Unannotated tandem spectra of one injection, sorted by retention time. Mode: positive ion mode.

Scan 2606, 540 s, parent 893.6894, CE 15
129.102 100; 682.667 86; 824.502 84; 120.081 82; 889.148 81; 751.204 80; 885.910 80; 857.158 75; 869.123 75; 881.967 73; 628.765 70; 875.529 70; 761.430 68; 840.346 67; 882.033 66; 879.959 64; 890.948 64; 136.077 61

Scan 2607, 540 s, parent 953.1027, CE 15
627.040 100; 900.033 79; 824.933 78; 136.077 63; 922.253 63; 863.117 62; 944.729 62; 870.359 57; 951.402 53; 817.302 51; 947.213 51; 904.457 49; 932.930 49; 837.997 48; 941.047 47; 953.114 47; 871.886 46; 939.281 45

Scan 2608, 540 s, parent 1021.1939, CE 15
1016.498 100; 1008.520 96; 903.916 93; 956.201 78; 985.193 75; 971.105 73; 997.193 72; 1018.366 69; 1002.470 69; 1015.039 67; 951.000 56; 120.080 55; 1017.524 54; 949.073 54; 1017.502 53; 986.632 52; 1003.852 51; 86.096 51

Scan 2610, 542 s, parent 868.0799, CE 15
859.476 100; 106.998 96; 50.071 95; 831.894 80; 819.900 78; 819.160 73; 191.813 70; 819.543 65; 63.892 64; 778.172 62; 863.300 60; 55.037 59; 814.325 57; 791.693 54; 53.978 54; 866.406 54; 120.911 54; 73.051 54

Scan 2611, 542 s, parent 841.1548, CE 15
753.185 100; 120.081 95; 86.096 93; 778.479 88; 129.103 84; 734.732 77; 815.298 72; 820.711 70; 84.081 69; 830.264 64; 136.076 62; 819.726 61; 826.370 60; 684.435 57; 810.443 57; 793.283 57; 818.836 56; 782.017 55

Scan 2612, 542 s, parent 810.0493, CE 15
84.081 100; 120.080 93; 70.066 82; 86.096 74; 129.102 73; 789.195 62; 774.717 48; 771.492 47; 589.288 46; 699.377 43; 798.054 42; 763.443 42; 756.593 41; 793.943 40; 802.037 40; 136.076 40; 744.767 40; 714.248 40

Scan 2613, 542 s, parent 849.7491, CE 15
840.948 100; 120.081 95; 819.353 77; 762.654 73; 136.077 70; 830.132 70; 846.795 66; 825.544 64; 847.978 64; 129.101 60; 681.633 59; 84.082 56; 769.622 55; 844.730 54; 769.136 54; 742.536 52; 728.521 44; 803.568 43

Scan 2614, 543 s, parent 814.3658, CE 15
749.503 100; 208.043 98; 120.081 96; 129.103 93; 803.102 92; 806.917 87; 811.862 77; 70.065 73; 110.071 72; 795.954 71; 811.915 70; 311.040 62; 745.186 60; 786.043 59; 795.678 59; 84.082 58; 794.683 57; 809.015 56

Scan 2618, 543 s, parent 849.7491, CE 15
120.081 100; 843.752 89; 766.405 83; 84.081 74; 799.726 74; 801.597 73; 793.090 68; 774.687 64; 750.085 62; 129.103 58; 688.871 56; 805.730 53; 86.097 53; 846.716 51; 846.968 50; 820.751 49; 823.528 49; 800.829 49

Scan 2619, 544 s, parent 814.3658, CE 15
787.834 100; 797.330 85; 136.075 82; 129.103 78; 84.081 75; 733.009 75; 120.082 70; 766.502 68; 787.502 64; 407.687 62; 743.156 56; 795.168 55; 592.790 48; 807.953 47; 764.327 45; 805.518 44; 768.736 41; 681.735 41

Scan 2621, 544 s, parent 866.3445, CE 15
757.454 100; 857.815 96; 118.859 95; 846.044 86; 74.953 82; 59.944 81; 823.552 79; 849.500 77; 858.308 75; 298.078 74; 815.643 71; 764.772 67; 249.063 67; 834.828 65; 823.082 59; 774.729 59; 805.687 56; 773.207 54

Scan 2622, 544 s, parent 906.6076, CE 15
898.994 100; 875.170 98; 855.889 93; 861.568 86; 804.081 80; 774.738 76; 832.378 72; 864.746 72; 889.678 70; 889.005 66; 812.731 65; 868.068 60; 775.316 59; 731.598 59; 894.694 57; 743.558 56; 812.930 52; 864.812 51

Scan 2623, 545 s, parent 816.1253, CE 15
157.057 100; 120.081 100; 86.097 87; 813.466 79; 129.101 78; 727.011 72; 810.691 61; 802.647 58; 70.066 57; 84.082 56; 629.153 55; 84.045 55; 809.830 55; 813.283 53; 795.516 51; 586.317 50; 689.799 50; 728.603 48

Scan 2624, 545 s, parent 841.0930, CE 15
120.081 100; 129.102 84; 86.097 70; 811.977 64; 834.276 61; 84.082 58; 136.076 58; 839.442 57; 805.581 51; 778.266 44; 814.865 43; 765.660 42; 625.782 42; 829.297 41; 741.507 41; 811.183 39; 838.174 39; 797.426 38

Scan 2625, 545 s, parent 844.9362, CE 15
786.479 100; 120.081 94; 819.477 91; 806.816 89; 811.676 87; 811.592 83; 788.240 74; 740.436 72; 86.097 60; 799.443 59; 776.208 58; 828.319 55; 828.527 53; 827.395 53; 813.052 52; 689.473 49; 837.615 47; 808.774 46

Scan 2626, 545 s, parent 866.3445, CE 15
831.200 100; 840.377 87; 129.102 81; 807.890 81; 835.045 71; 835.419 69; 836.755 68; 847.919 67; 710.128 66; 864.085 66; 781.446 64; 825.398 60; 86.097 57; 860.170 53; 84.081 52; 862.385 52; 794.515 50; 818.912 49

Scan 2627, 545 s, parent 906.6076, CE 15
863.404 100; 858.764 66; 901.531 65; 884.777 62; 841.018 58; 86.096 58; 136.077 56; 839.630 53; 902.460 52; 835.071 49; 741.210 48; 897.173 47; 879.383 47; 877.903 45; 880.898 44; 84.082 42; 799.159 42; 837.846 42

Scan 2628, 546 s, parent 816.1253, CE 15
699.402 100; 120.081 90; 809.674 64; 129.103 57; 278.310 55; 732.641 53; 136.077 48; 796.901 46; 802.284 45; 70.065 43; 787.680 43; 280.051 42; 797.271 41; 809.184 40; 159.093 37; 86.098 35; 623.913 35; 789.785 35

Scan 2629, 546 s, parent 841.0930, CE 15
86.097 100; 129.103 94; 120.081 92; 830.319 78; 834.388 59; 84.081 59; 730.487 55; 792.348 55; 735.686 50; 136.075 48; 839.506 46; 835.316 45; 774.002 44; 830.145 44; 830.110 41; 793.096 40; 792.040 39; 834.045 38

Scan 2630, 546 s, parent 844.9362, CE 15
839.763 100; 129.104 96; 811.104 83; 753.388 82; 84.081 78; 662.709 67; 136.077 60; 70.065 59; 831.177 56; 744.903 55; 793.011 55; 120.081 54; 841.530 53; 841.645 52; 758.764 49; 805.724 48; 778.227 47; 826.188 47

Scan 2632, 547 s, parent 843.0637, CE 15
204.770 100; 835.828 92; 799.612 92; 810.924 85; 129.103 85; 841.514 82; 786.227 81; 814.850 78; 826.895 75; 770.245 66; 794.164 63; 837.557 62; 838.897 61; 816.206 58; 778.243 56; 782.985 54; 120.081 52; 819.774 50

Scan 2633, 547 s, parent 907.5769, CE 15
120.081 100; 879.906 97; 837.390 88; 848.367 77; 764.526 72; 795.609 71; 136.076 70; 861.442 67; 867.165 66; 904.480 62; 867.701 60; 86.097 57; 877.603 57; 888.249 56; 768.264 55; 842.400 54; 848.418 54; 846.482 52

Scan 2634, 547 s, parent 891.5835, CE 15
877.131 100; 86.097 98; 129.103 97; 863.745 97; 889.031 93; 803.102 91; 773.179 85; 120.081 78; 805.270 78; 671.502 77; 783.734 68; 843.377 67; 868.530 64; 704.095 63; 136.076 62; 814.843 60; 882.359 60; 837.450 58

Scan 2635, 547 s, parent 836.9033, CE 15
129.102 100; 84.081 99; 120.082 91; 828.761 71; 818.530 70; 136.076 69; 772.668 67; 814.239 62; 86.097 61; 812.945 60; 70.065 59; 781.676 57; 819.913 54; 834.645 54; 832.187 53; 718.766 50; 810.423 49; 769.783 47

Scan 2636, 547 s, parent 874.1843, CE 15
837.781 100; 776.177 80; 790.676 61; 811.059 57; 853.582 52; 759.884 50; 816.018 49; 817.564 46; 842.407 46; 855.902 45; 229.166 43; 792.970 42; 752.468 42; 866.051 41; 129.103 39; 829.307 39; 853.641 38; 136.075 37

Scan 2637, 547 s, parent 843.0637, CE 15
120.081 100; 799.368 72; 136.076 72; 828.212 69; 820.431 64; 129.103 62; 623.538 61; 774.157 49; 84.081 43; 70.065 41; 742.045 40; 774.522 39; 771.764 37; 750.133 37; 824.942 37; 830.378 36; 750.927 35; 829.689 35

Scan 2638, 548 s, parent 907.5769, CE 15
903.462 100; 811.535 61; 826.700 52; 865.038 48; 840.843 46; 745.219 43; 86.097 42; 129.103 41; 774.394 41; 883.972 41; 806.177 40; 834.107 39; 120.082 37; 902.367 37; 900.836 36; 900.547 35; 857.936 35; 750.398 34

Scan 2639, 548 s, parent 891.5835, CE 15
842.127 100; 880.771 98; 881.922 94; 828.257 80; 830.177 76; 887.495 74; 84.081 71; 882.081 67; 834.881 65; 888.826 65; 775.679 61; 840.908 60; 829.585 58; 854.959 58; 120.082 56; 847.454 53; 825.512 52; 824.395 51

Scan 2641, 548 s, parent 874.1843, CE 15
850.863 100; 849.930 91; 860.830 88; 793.364 78; 120.081 58; 856.073 58; 839.289 56; 806.331 53; 794.916 52; 129.103 47; 786.018 47; 736.635 46; 830.445 45; 86.097 44; 159.092 44; 844.806 43; 70.066 42; 832.588 41

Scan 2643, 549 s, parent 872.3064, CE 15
867.024 100; 850.952 89; 858.362 83; 773.969 78; 844.482 76; 834.368 74; 865.151 70; 95.114 65; 377.371 63; 763.952 61; 867.269 56; 852.178 54; 104.881 48; 847.234 48; 794.024 47; 51.991 46; 72.101 45; 62.934 45

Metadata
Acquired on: Waters SYNAPT G2-S
